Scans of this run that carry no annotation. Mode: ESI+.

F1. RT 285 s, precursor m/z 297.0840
**+++ (25-60%)** 83.0871	144.9846	149.9560	151.0228	156.9331	225.0436	234.9678	244.8861	283.0346	289.1508	294.9676
**++++ (60-100%)** 81.0708	101.0258	111.1184	207.0370	232.0163	266.9944	295.2069

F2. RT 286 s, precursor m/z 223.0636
**++ (5-25%)** 93.0701	115.0039	131.0031	150.0224	163.0542	183.0149	186.9830	187.0101	195.0361	205.9181	208.0003	215.0272
**+++ (25-60%)** 105.0345	162.9680	191.0023	194.9878	207.0306
**++++ (60-100%)** 223.0617

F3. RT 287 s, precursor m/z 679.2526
**++ (5-25%)** 123.0771	167.0307	210.8983	242.8494	276.9883	338.1183	338.9903	366.1412	376.1136	389.0874	426.9334	434.7796	475.0366	494.4097	580.1427	609.3058
**+++ (25-60%)** 337.1076
**++++ (60-100%)** 365.1373

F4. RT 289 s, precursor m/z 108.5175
**++ (5-25%)** 85.0186	90.9019	95.9945	96.9984	105.0138
**+++ (25-60%)** 77.9982	86.0053	96.0110
**++++ (60-100%)** 87.0031

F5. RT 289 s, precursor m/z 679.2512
**++ (5-25%)** 173.0063	176.9589	226.8173	237.9608	364.9492	365.0727	365.2557	367.9319	381.0313	481.5275	494.1555	503.7669	543.9805	594.4419	675.8534
**+++ (25-60%)** 366.1422
**++++ (60-100%)** 337.1072	365.1407

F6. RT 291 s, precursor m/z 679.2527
**++ (5-25%)** 80.0274	82.9442	163.9025	195.0931	205.0079	258.8161	347.0479	366.1291	410.0529	458.8835	467.9561	509.5115	540.1943	570.1418	580.9531	601.0719
**+++ (25-60%)** 337.1080
**++++ (60-100%)** 365.1381

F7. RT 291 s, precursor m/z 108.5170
**++ (5-25%)** 81.9388
**+++ (25-60%)** 77.9984	86.0042	95.0050
**++++ (60-100%)** 87.0037	96.0072

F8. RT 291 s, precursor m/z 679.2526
**++ (5-25%)** 140.9330	141.0879	149.0661	192.8827	199.1266	250.0789	259.9166	338.1099	378.0678	387.1650	395.4618	406.9431	557.9559	559.8142	589.9711
**+++ (25-60%)** 366.1383
**++++ (60-100%)** 337.1059	365.1375

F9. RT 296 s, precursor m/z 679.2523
**++ (5-25%)** 109.0654	112.9220	149.0639	195.0245	197.0554	205.8654	212.9796	243.1022	255.0855	271.0771	279.8610	531.5203	565.0359	596.8193
**+++ (25-60%)** 99.9859	366.1401
**++++ (60-100%)** 337.1013	365.1374

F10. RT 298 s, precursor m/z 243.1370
**++ (5-25%)** 105.0337	109.0907	114.9558	131.9750	151.0416	180.0063	194.9230	196.1711	214.1656
**++++ (60-100%)** 243.1392

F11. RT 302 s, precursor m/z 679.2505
**++ (5-25%)** 139.1117	146.0939	187.0233	211.0717	250.9152	338.1109	367.1421	409.0480	456.1143	531.0446	536.1314	550.0556	583.2271	589.0198	634.1475
**+++ (25-60%)** 366.1433
**++++ (60-100%)** 337.1049	365.1367

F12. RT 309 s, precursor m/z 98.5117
**++ (5-25%)** 85.0143
**+++ (25-60%)** 87.0051	88.0040	88.0237	90.0074
**++++ (60-100%)** 96.0069

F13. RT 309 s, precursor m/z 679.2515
**++ (5-25%)** 115.0742	123.0417	244.2289	266.1107	274.1053	291.9263	338.1064	366.1386	367.1374	405.1739	416.2051	478.0123	486.2878	518.6586	574.0934	629.4947
**++++ (60-100%)** 337.1042	365.1335

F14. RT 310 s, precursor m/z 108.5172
**++ (5-25%)** 77.0003	77.9963	85.0526	86.0044	95.9901	97.0073	105.0098
**+++ (25-60%)** 96.0093
**++++ (60-100%)** 87.0034

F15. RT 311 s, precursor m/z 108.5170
**+ (0-5%)** 98.0478
**++ (5-25%)** 78.0006	83.0572	86.0062	86.9834	95.0130	105.0118
**++++ (60-100%)** 87.0042	96.0095

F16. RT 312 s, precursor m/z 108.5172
**++ (5-25%)** 90.9021	90.9456	95.0091	105.0125	106.0334
**+++ (25-60%)** 77.9972
**++++ (60-100%)** 87.0026	96.0102

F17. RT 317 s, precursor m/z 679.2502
**++ (5-25%)** 82.9439	169.0085	182.0925	186.9276	233.1438	234.9658	266.9383	285.0595	335.1387	338.1064	339.1664	399.9732	417.9083	448.0124	526.5927
**+++ (25-60%)** 337.1033	366.1426
**++++ (60-100%)** 365.1368

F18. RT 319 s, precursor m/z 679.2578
**++ (5-25%)** 105.0298	178.0618	189.0671	241.1075	249.0744	320.7476	338.1101	360.0327	395.0308	407.0440	411.0058	475.9413	493.2143	511.0484	619.3082
**+++ (25-60%)** 337.0962	366.1387
**++++ (60-100%)** 365.1341

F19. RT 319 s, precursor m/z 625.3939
**++ (5-25%)** 111.0431	133.0829	164.9577	175.9434	210.9046	225.9394	227.9281	245.9407	247.9335	248.9453	265.0232	414.9525	433.9857	451.3030	599.5071	623.0374
**+++ (25-60%)** 622.0381
**++++ (60-100%)** 625.3953

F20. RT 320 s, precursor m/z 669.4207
**+ (0-5%)** 89.0600	163.0536	188.1061	208.9113	219.1800	244.0916	257.8073	304.2530	332.2026	338.1205	338.9462	396.8520	401.2310	497.9502	523.5132	572.4408	598.8585
**++++ (60-100%)** 669.4181

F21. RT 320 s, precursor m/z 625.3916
**+ (0-5%)** 125.9901	156.0816	158.9576	170.0904	209.9337	225.9358	231.9057	237.0434	245.9331	270.9067	287.9485	291.9506	407.0469	416.9594	544.5661	623.0161
**++ (5-25%)** 622.0319
**++++ (60-100%)** 625.3918

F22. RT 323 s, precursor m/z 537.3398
**+ (0-5%)** 170.8550	371.1690	426.2185	482.0029
**++ (5-25%)** 135.0902	219.0295	311.9206	337.1075	356.0226	389.9581	413.9523	424.4537	437.0904	441.8520	451.5182	465.2345	514.7313
**++++ (60-100%)** 537.3419

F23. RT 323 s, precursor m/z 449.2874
**+ (0-5%)** 121.1063	130.8857	160.9915	169.0023	179.0027	225.0511	235.1312	237.9839	306.0850	337.1132	346.4155	409.9841	433.3004	447.2061
**++ (5-25%)** 113.0601	283.9574	407.0612
**++++ (60-100%)** 449.2911

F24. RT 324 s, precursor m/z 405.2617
**++ (5-25%)** 84.9610	158.0112	159.0091	163.0803	177.0958	199.0980	206.9666	227.0246	273.0356	317.1570	318.9137	329.1539	333.2481	337.0998	337.1427	351.1934	403.1859
**++++ (60-100%)** 405.2592

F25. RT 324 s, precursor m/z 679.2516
**++ (5-25%)** 105.0315	122.0511	191.0912	235.1198	264.7842	295.0038	299.1183	318.1744	333.9891	352.9660	365.8718	517.1960	523.4747	541.8926
**+++ (25-60%)** 338.1003	366.1434
**++++ (60-100%)** 337.1053	365.1343

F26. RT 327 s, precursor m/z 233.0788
**++ (5-25%)** 118.8784	130.9391	131.9951	133.9258	146.0646	152.9708	158.0061	160.9934	212.0114	215.0228
**++++ (60-100%)** 233.0814

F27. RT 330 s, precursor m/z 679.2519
**++ (5-25%)** 87.1001	127.0067	147.0381	158.9279	181.0875	270.8875	294.9135	309.1299	337.0699	338.0867	350.8871	382.7307	521.1542	524.9156	562.6318	651.0975
**++++ (60-100%)** 337.1060	365.1345

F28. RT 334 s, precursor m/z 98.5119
**+ (0-5%)** 76.0137
**++ (5-25%)** 77.0196	77.9891	82.8911	85.0209
**+++ (25-60%)** 96.0100
**++++ (60-100%)** 87.0031

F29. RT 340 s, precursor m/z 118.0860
**+ (0-5%)** 96.0327	104.9360
**++ (5-25%)** 76.9321	85.0212
**++++ (60-100%)** 118.0862

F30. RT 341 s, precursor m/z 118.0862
**+ (0-5%)** 98.9640
**++ (5-25%)** 76.9303
**++++ (60-100%)** 118.0859

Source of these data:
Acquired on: maXis
Run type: blank
Project: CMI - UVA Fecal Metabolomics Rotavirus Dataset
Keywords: CMI, GNPS, Fecal, Metabolomics
